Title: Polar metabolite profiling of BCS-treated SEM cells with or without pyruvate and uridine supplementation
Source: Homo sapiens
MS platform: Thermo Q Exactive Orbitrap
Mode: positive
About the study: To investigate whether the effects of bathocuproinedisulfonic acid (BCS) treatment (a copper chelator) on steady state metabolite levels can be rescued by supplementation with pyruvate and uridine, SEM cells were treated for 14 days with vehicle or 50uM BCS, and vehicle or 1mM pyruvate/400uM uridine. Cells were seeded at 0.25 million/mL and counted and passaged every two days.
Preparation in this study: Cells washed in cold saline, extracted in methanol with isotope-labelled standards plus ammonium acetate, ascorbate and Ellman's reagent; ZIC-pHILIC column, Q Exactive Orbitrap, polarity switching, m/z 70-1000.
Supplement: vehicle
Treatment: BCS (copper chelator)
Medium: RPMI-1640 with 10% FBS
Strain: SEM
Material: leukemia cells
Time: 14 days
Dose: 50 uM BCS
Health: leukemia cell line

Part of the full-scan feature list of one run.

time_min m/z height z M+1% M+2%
11.92 616.157 1.2e5 1 28 -
11.92 293.133 7.4e4 - - -
11.92 230.065 5.1e4 - - -
11.92 300.067 4.1e4 - - -
11.95 454.095 2.1e5 - - -
11.95 619.160 1.3e5 1 21 -
11.95 746.093 9.5e4 1 26 -
11.95 433.037 6.0e4 - - -
11.95 427.085 5.8e4 - - -
11.97 428.081 2.6e5 1 13 -
11.97 322.075 2.5e5 - - -
11.97 278.086 1.3e5 - - -
11.97 410.071 1.1e5 - - -
12.03 263.087 3.0e5 1 10 -
12.03 142.938 2.0e5 - - -
12.03 245.076 1.2e5 - - -
12.03 262.887 9.5e4 - - -
12.03 215.081 8.5e4 - - -
12.03 164.920 6.6e4 - - -
12.05 249.071 1.8e5 - - -
12.05 271.053 5.0e4 - - -
12.08 621.187 7.9e4 2 59 -
12.08 528.940 6.6e4 - - -
12.10 710.357 2.2e5 - - -
12.10 618.193 1.4e5 - - -
12.10 621.438 9.7e4 2 58 -
12.10 621.312 8.7e4 - - -
12.10 340.061 7.0e4 - - -
12.10 706.648 4.7e4 - - -
12.13 384.075 3.4e5 1 15 -
12.13 506.957 1.7e5 - - -
12.13 364.097 1.1e5 - - -
12.13 412.106 8.0e4 - - -
12.13 528.925 5.1e4 - - -
12.13 524.954 4.4e4 - - -
12.13 563.945 4.3e4 - - -
12.15 547.971 2.4e5 1 25 19
12.15 389.031 2.2e5 - - -
12.15 466.011 1.6e5 - - -
12.15 523.970 1.1e5 - - -
12.15 830.502 8.3e4 - - -
12.15 191.127 6.8e4 - - -
12.15 405.005 6.0e4 - - -
12.15 97.028 5.3e4 - - -
12.15 261.993 4.4e4 - - -
12.18 506.943 3.8e5 1 24 17
12.18 830.418 7.7e4 3 79 -
12.20 310.007 1.2e5 - - -
12.20 370.095 1.1e5 - - -
12.20 152.056 9.2e4 - - -
12.20 416.984 7.8e4 - - -
12.20 292.981 7.2e4 - - -
12.20 314.963 6.0e4 - - -
12.20 176.994 5.1e4 - - -
12.20 375.051 4.5e4 - - -
12.20 708.504 4.1e4 - - -
12.23 417.968 9.8e4 - - -
12.23 175.180 9.4e4 - - -
12.23 372.033 7.4e4 - - -
12.23 264.071 4.9e4 - - -
12.23 439.937 4.5e4 - - -
12.23 256.029 4.1e4 - - -
12.26 215.016 2.5e5 - - -
12.26 286.052 6.1e4 - - -
12.26 905.910 4.7e4 - - -
12.31 710.214 3.1e5 - - -
12.31 993.900 1.5e5 - - -
12.31 176.139 1.1e5 - - -
12.31 987.905 4.8e4 - - -
12.33 828.083 3.6e5 1 9 -
12.33 827.916 3.0e5 2 84 -
12.33 993.298 1.7e5 1 38 -
12.33 827.749 1.3e5 - - -
12.33 994.101 1.2e5 - - -
12.33 270.147 1.0e5 - - -
12.33 259.938 9.5e4 - - -
12.33 823.923 8.8e4 - - -
12.33 341.001 8.2e4 - - -
12.33 322.991 5.4e4 - - -
12.33 210.100 4.6e4 - - -
12.33 206.055 4.5e4 - - -
12.36 243.964 5.7e5 - - -
12.36 993.499 1.9e5 - - -
12.36 993.700 1.9e5 - - -
12.36 709.641 1.6e5 1 42 -
12.36 828.751 1.4e5 - - -
12.36 705.932 1.1e5 - - -
12.36 278.973 9.5e4 - - -
12.36 988.106 6.9e4 - - -
12.36 830.585 6.3e4 - - -
12.38 606.082 1.7e5 1 15 -
12.38 304.022 1.7e5 1 22 17
12.38 284.990 1.3e5 - - -
12.38 483.971 8.2e4 - - -
12.38 628.061 5.0e4 - - -
12.38 322.032 4.7e4 - - -
12.41 709.927 4.4e5 - - -
12.41 319.999 1.8e5 1 13 -
12.41 823.589 1.3e5 - - -
12.41 993.098 7.6e4 - - -
12.41 621.563 7.4e4 - - -
12.41 383.020 6.8e4 - - -
12.41 499.949 6.0e4 - - -
12.41 271.005 5.8e4 - - -
12.41 240.142 4.7e4 - - -
12.43 483.990 5.8e5 1 11 -
12.43 505.957 2.3e5 - - -
12.43 464.938 7.3e4 - - -
12.43 361.038 7.1e4 - - -
12.43 823.422 5.6e4 3 176 -
12.43 988.306 5.6e4 - - -
12.43 292.987 5.2e4 - - -
12.43 244.968 4.6e4 - - -
12.46 189.159 3.6e5 1 10 -
12.46 828.250 3.4e5 - - -
12.46 706.075 1.5e5 - - -
12.48 680.471 5.6e4 - - -
12.51 710.071 4.2e5 - - -
12.51 234.076 2.2e5 - - -
12.51 828.585 1.6e5 - - -
12.51 706.219 1.5e5 - - -
12.51 364.144 1.3e5 - - -
12.51 88.039 7.0e4 - - -
12.51 70.350 5.7e4 - - -
12.51 250.050 4.4e4 - - -
12.51 527.055 4.2e4 - - -
12.51 830.336 4.1e4 3 209 -
12.54 148.060 6.1e5 1 6 -
12.54 288.081 2.2e5 - - -
12.54 159.040 2.2e5 - - -
12.54 289.065 1.7e5 - - -
12.54 250.987 1.6e5 - - -
12.54 710.500 1.3e5 - - -
12.54 539.162 7.9e4 - - -
12.54 464.079 6.7e4 - - -
12.54 136.039 6.5e4 - - -
12.54 270.071 5.7e4 - - -
12.54 364.201 5.4e4 - - -
12.54 543.033 4.2e4 - - -
12.56 709.784 3.2e5 - - -
12.56 438.180 2.7e5 1 19 -
12.56 611.173 2.5e5 1 25 -
12.56 350.055 2.0e5 - - -
12.56 245.076 7.5e4 - - -
12.56 649.129 6.3e4 - - -
12.56 191.139 4.7e4 - - -
12.56 409.154 4.7e4 - - -
12.56 476.196 4.5e4 - - -
12.56 431.382 4.4e4 - - -
12.56 131.044 4.2e4 - - -
12.56 328.094 4.2e4 - - -
12.59 351.149 3.3e5 1 11 -
12.59 115.086 3.1e5 - - -
12.59 70.065 7.2e4 - - -
12.59 394.191 4.1e4 - - -
12.59 370.096 4.1e4 - - -
12.61 402.085 7.4e4 - - -
12.64 407.041 4.3e4 - - -
12.66 364.242 1.0e5 - - -
12.66 407.983 5.3e4 - - -
12.66 830.920 4.5e4 - - -
12.69 129.138 9.9e4 - - -
12.71 369.247 1.8e5 1 16 -
12.71 185.128 5.8e4 - - -
12.74 424.100 1.9e5 1 16 -
12.77 142.948 5.4e4 - - -
12.79 584.135 4.3e4 - - -
12.87 144.102 3.2e5 1 8 -
12.87 190.049 5.8e4 - - -
13.02 526.996 4.3e4 - - -
13.05 545.964 3.0e5 1 25 19
13.05 586.991 1.1e5 1 29 -
13.05 545.982 5.7e4 - - -
13.05 561.940 5.6e4 - - -
13.08 563.973 1.4e5 1 23 19
13.08 567.943 6.7e4 - - -
13.08 562.990 6.0e4 - - -
13.08 405.007 5.5e4 - - -
13.08 598.065 5.4e4 - - -
13.10 175.144 6.8e4 - - -
13.10 243.157 4.4e4 - - -
13.15 152.056 1.1e5 - - -
13.18 255.097 5.6e4 - - -
13.18 377.117 4.8e4 - - -
13.23 366.064 4.3e4 - - -
13.26 830.418 5.4e4 - - -
13.31 127.061 7.7e4 - - -
13.36 101.071 3.3e5 - - -
13.44 247.165 4.7e5 1 13 -
13.51 988.699 4.9e4 - - -
13.54 147.112 5.1e5 - - -
13.54 988.639 5.3e4 - - -
13.57 100.087 9.2e4 - - -
13.57 988.462 8.7e4 - - -
13.62 191.076 5.1e4 - - -
13.64 84.080 5.6e4 - - -
13.64 177.108 5.3e4 - - -
13.67 136.100 9.1e4 - - -
13.67 199.091 8.7e4 - - -
13.67 347.070 4.5e4 - - -
13.67 154.130 4.4e4 - - -
13.70 154.123 2.0e5 - - -
13.72 246.180 2.4e5 1 11 -
13.72 276.070 1.1e5 - - -
13.72 90.094 9.5e4 - - -
13.72 137.116 9.4e4 - - -
13.72 212.055 4.6e4 - - -
13.75 304.065 3.3e5 1 13 -
13.75 360.031 2.9e5 1 14 -
13.75 366.038 2.4e5 1 13 -
13.75 367.132 2.0e5 1 18 -
13.75 665.124 1.7e5 - - -
13.75 286.054 8.8e4 - - -
13.75 388.020 7.3e4 - - -
13.75 194.044 6.9e4 - - -
13.75 476.194 6.1e4 - - -
13.75 385.070 4.5e4 - - -
13.75 382.013 4.4e4 - - -
13.75 687.102 4.4e4 - - -
13.75 258.060 4.4e4 - - -
13.80 407.052 4.2e4 - - -
13.88 714.887 1.0e5 - - -
13.88 857.661 5.0e4 - - -
14.01 714.552 1.1e5 - - -
14.01 70.065 1.1e5 - - -
14.06 714.720 1.7e5 - - -
14.06 857.359 9.2e4 - - -
14.06 779.692 7.2e4 - - -
14.06 857.460 6.7e4 - - -
14.06 779.784 6.1e4 - - -
14.06 857.760 5.0e4 - - -
14.08 714.636 1.3e5 - - -
14.08 175.179 1.2e5 - - -
14.08 185.118 1.1e5 - - -
14.08 175.129 7.9e4 - - -
14.08 779.327 7.0e4 - - -
14.08 952.734 4.4e4 - - -
14.11 219.082 1.8e5 - - -
14.11 779.601 1.0e5 - - -
14.11 779.510 8.8e4 - - -
14.11 779.419 8.0e4 - - -
14.11 714.469 7.8e4 3 164 -
14.11 715.055 6.6e4 - - -
14.13 176.116 5.7e5 1 5 -
14.13 158.092 3.3e5 1 8 -
14.13 82.013 5.5e4 - - -
14.16 197.100 4.8e5 1 7 6
14.16 218.186 3.4e5 1 12 -
14.16 70.065 2.0e5 - - -
14.16 185.118 1.5e5 - - -
14.16 116.070 1.5e5 - - -
14.16 167.103 9.6e4 - - -
14.16 175.057 9.4e4 - - -
14.16 238.114 7.0e4 - - -
14.16 253.096 6.6e4 - - -
14.16 157.108 5.6e4 - - -
14.16 371.210 5.5e4 - - -
14.16 621.312 4.9e4 - - -
14.19 75.075 8.0e4 - - -
14.19 229.090 7.9e4 - - -
14.19 213.074 5.8e4 - - -
14.19 235.056 5.1e4 - - -
14.19 366.064 4.7e4 - - -
14.19 381.218 4.2e4 - - -
14.19 254.092 4.1e4 - - -
14.21 130.097 2.5e5 - - -
14.21 175.182 5.5e4 - - -
14.21 179.090 5.3e4 - - -
14.24 175.126 2.4e5 - - -
14.24 184.129 2.2e5 - - -
14.24 207.109 2.0e5 - - -
14.24 175.125 1.8e5 - - -
14.24 714.636 1.4e5 - - -
14.24 138.105 1.1e5 - - -
14.24 857.560 7.7e4 - - -
14.24 558.983 7.0e4 - - -
14.24 187.131 6.8e4 - - -
14.24 779.875 6.1e4 - - -
14.24 175.107 5.7e4 - - -
14.24 222.112 5.4e4 - - -
14.24 122.084 4.2e4 - - -
14.26 185.120 8.9e4 - - -
14.29 185.137 8.2e4 - - -
14.42 113.107 3.0e5 - - -
14.42 709.641 5.2e4 - - -
14.44 428.033 4.7e4 - - -
14.50 723.970 4.4e4 - - -
14.55 710.500 4.7e4 - - -
14.60 189.134 1.2e5 - - -
14.60 212.212 4.8e4 - - -
14.65 539.992 5.4e4 - - -
14.70 521.062 1.2e5 1 21 -
14.78 714.636 4.4e4 - - -
14.89 400.884 4.3e4 - - -
14.99 152.047 3.8e5 - - -
14.99 72.081 2.5e5 - - -
15.02 89.107 2.3e5 - - -
15.17 262.887 5.7e4 - - -
15.20 257.932 1.3e5 - - -
15.30 135.101 4.6e5 - - -
15.33 456.936 1.0e5 - - -
15.33 429.998 5.5e4 - - -
15.38 116.045 1.0e5 - - -
15.38 436.339 4.2e4 - - -
15.40 172.133 1.5e5 - - -
15.40 134.056 6.0e4 - - -
15.43 87.104 4.2e4 - - -
15.48 155.106 7.3e4 - - -
15.48 296.044 5.2e4 - - -
15.64 157.133 5.0e4 - - -
15.66 184.180 1.1e5 - - -
15.79 164.066 1.6e5 - - -
15.79 159.149 5.0e4 - - -
15.82 710.500 4.6e4 - - -
15.90 798.991 5.2e4 1 39 -
15.95 184.073 5.2e5 - - -
15.95 221.003 3.2e5 - - -
15.95 165.087 2.7e5 - - -
15.95 148.060 2.0e5 - - -
16.44 233.967 5.1e4 - - -
16.49 176.103 9.2e4 - - -
16.54 233.174 4.5e4 - - -
16.65 158.165 2.7e5 1 9 -
16.67 367.091 5.4e4 - - -
16.70 256.983 4.1e4 - - -
16.73 311.944 5.5e4 - - -
16.91 274.993 5.7e4 - - -
16.91 221.016 4.1e4 - - -
16.93 378.898 4.4e4 - - -
16.99 164.103 1.1e5 - - -
17.04 375.935 7.5e4 - - -
17.17 351.935 9.2e4 - - -
17.17 452.879 5.7e4 - - -
17.25 197.016 8.6e4 - - -
17.35 161.050 7.6e4 - - -
17.35 297.959 6.5e4 - - -
17.35 177.054 4.8e4 - - -
17.35 273.959 4.7e4 - - -
17.35 438.839 4.4e4 - - -
17.40 143.039 1.6e5 - - -
17.51 198.000 5.9e4 - - -
17.53 374.901 1.6e5 - - -
17.53 211.096 4.8e4 - - -
17.53 440.941 4.3e4 - - -
17.53 422.863 4.0e4 - - -
17.56 296.924 9.5e4 - - -
17.59 378.872 4.6e4 - - -
17.61 186.944 8.9e4 - - -
17.61 164.930 4.8e4 - - -
17.61 362.896 4.1e4 - - -
17.64 202.921 8.5e4 - - -
17.64 226.936 7.1e4 - - -
17.64 292.907 6.6e4 - - -
17.64 218.948 6.0e4 - - -
17.64 356.854 4.1e4 - - -
17.77 199.169 1.1e5 - - -
17.77 203.222 6.7e4 - - -
17.79 250.891 1.1e5 - - -
17.82 128.944 4.1e5 - - -
17.82 286.927 1.4e5 - - -
17.82 205.085 1.1e5 - - -
17.82 352.898 7.2e4 - - -
17.84 393.288 9.0e4 - - -
17.86 180.963 2.0e5 - - -
17.86 268.892 1.0e5 - - -
17.89 626.284 1.9e5 - - -
17.89 484.893 1.8e5 - - -
17.89 86.973 9.5e4 - - -
17.91 128.964 3.1e5 - - -
17.91 128.942 2.8e5 - - -
17.91 72.757 1.5e5 - - -
17.91 679.264 1.4e5 - - -
17.91 504.803 1.2e5 - - -
17.91 141.138 1.1e5 - - -
17.91 528.886 9.8e4 - - -
17.91 79.646 8.3e4 - - -
17.94 709.777 5.8e5 - - -
17.94 674.830 4.6e5 - - -
17.94 332.867 3.1e5 - - -
17.94 250.948 2.7e5 - - -
17.94 638.791 2.5e5 - - -
17.94 553.311 2.2e5 - - -
17.94 929.253 2.2e5 - - -
17.94 814.269 1.9e5 - - -
17.94 302.904 1.9e5 - - -
17.94 657.299 1.8e5 - - -
17.94 666.818 1.8e5 - - -
17.94 743.754 1.7e5 - - -
17.94 783.267 1.5e5 - - -
17.94 215.125 1.2e5 - - -
17.94 84.969 1.2e5 - - -
17.96 128.913 5.8e5 - - -
17.96 593.829 4.7e5 - - -
17.96 979.758 3.6e5 - - -
17.96 356.911 3.1e5 - - -
17.96 960.249 2.9e5 - - -
17.96 918.262 2.6e5 - - -
17.96 896.278 2.6e5 2 57 -
17.96 422.883 2.5e5 - - -
17.96 398.838 2.4e5 - - -
